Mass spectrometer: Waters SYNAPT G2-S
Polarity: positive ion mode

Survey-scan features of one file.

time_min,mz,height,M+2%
11.79,841.663,8.6e2,-
11.79,358.368,6.2e2,-
11.79,300.789,4.3e2,-
11.85,667.489,2.1e3,-
11.85,693.517,8.9e2,-
11.85,233.078,7.3e2,-
11.85,121.967,6.1e2,-
11.85,421.148,5.3e2,-
11.93,677.531,1.9e3,-
11.93,350.254,7.4e2,-
11.93,577.418,7.4e2,-
11.93,190.134,4.9e2,-
11.99,651.520,1.4e3,-
11.99,591.471,1.2e3,-
11.99,312.166,9.4e2,-
11.99,727.557,6.2e2,-
12.07,691.483,9.5e2,-
12.07,245.101,4.9e2,-
12.13,686.183,2.4e3,-
12.13,445.120,2.2e3,-
12.13,341.018,1.9e3,-
12.13,174.128,1.5e3,-
12.13,400.218,1.3e3,-
12.13,264.082,8.8e2,-
12.13,829.526,8.2e2,-
12.13,599.502,7.5e2,-
12.13,308.025,5.9e2,-
12.21,780.604,2.3e3,-
12.21,696.507,1.8e3,-
12.21,787.705,1.6e3,-
12.21,705.473,1.4e3,-
12.21,222.850,1.3e3,-
12.21,742.649,1.1e3,-
12.21,652.551,1.1e3,-
12.21,287.023,9.7e2,-
12.21,643.524,9.7e2,-
12.21,717.507,9.3e2,-
12.21,654.506,8.7e2,-
12.21,649.471,8.5e2,-
12.21,619.434,8.5e2,-
12.21,680.520,8.2e2,-
12.21,648.466,7.7e2,-
12.21,635.426,7.3e2,-
12.21,642.523,7.0e2,-
12.21,731.486,5.4e2,-
12.21,799.592,4.5e2,-
12.27,645.450,2.0e3,-
12.27,317.121,1.7e3,-
12.27,680.585,1.1e3,-
12.27,771.556,1.0e3,-
12.27,368.425,1.0e3,-
12.27,377.121,8.5e2,-
12.27,672.522,6.7e2,-
12.27,592.477,5.9e2,-
12.27,130.066,5.8e2,-
12.33,678.567,2.5e3,-
12.33,615.497,2.5e3,-
12.33,633.509,2.3e3,-
12.33,696.496,1.5e3,-
12.33,589.481,1.1e3,-
12.33,717.520,5.8e2,-
12.41,199.181,1.9e3,-
12.41,824.571,9.4e2,-
12.41,680.577,8.1e2,-
12.41,724.611,7.0e2,-
12.41,685.502,7.0e2,-
12.41,457.351,6.3e2,-
12.47,267.000,1.1e3,-
12.47,591.478,1.1e3,-
12.47,172.112,5.2e2,-
12.47,135.092,4.9e2,-
12.55,722.548,2.4e3,-
12.55,630.479,8.3e2,-
12.55,717.563,7.6e2,-
12.55,230.248,6.9e2,-
12.55,804.652,5.4e2,-
12.55,747.518,5.2e2,-
12.55,532.296,4.6e2,-
12.61,719.520,2.3e3,-
12.61,698.589,9.6e2,-
12.61,679.570,9.3e2,-
12.61,689.481,7.8e2,-
12.61,634.509,7.7e2,-
12.61,761.564,7.7e2,-
12.61,488.270,7.5e2,-
12.61,651.456,6.9e2,-
12.61,641.512,6.4e2,-
12.61,701.580,5.9e2,-
12.61,303.104,5.8e2,-
12.61,822.753,5.7e2,-
12.61,704.548,5.6e2,-
12.69,280.097,1.5e3,-
12.69,671.517,1.3e3,-
12.69,655.541,1.2e3,-
12.69,656.546,1.1e3,-
12.69,596.319,9.0e2,-
12.69,726.620,8.1e2,-
12.69,640.345,7.6e2,-
12.69,552.294,6.6e2,-
12.69,703.539,6.4e2,-
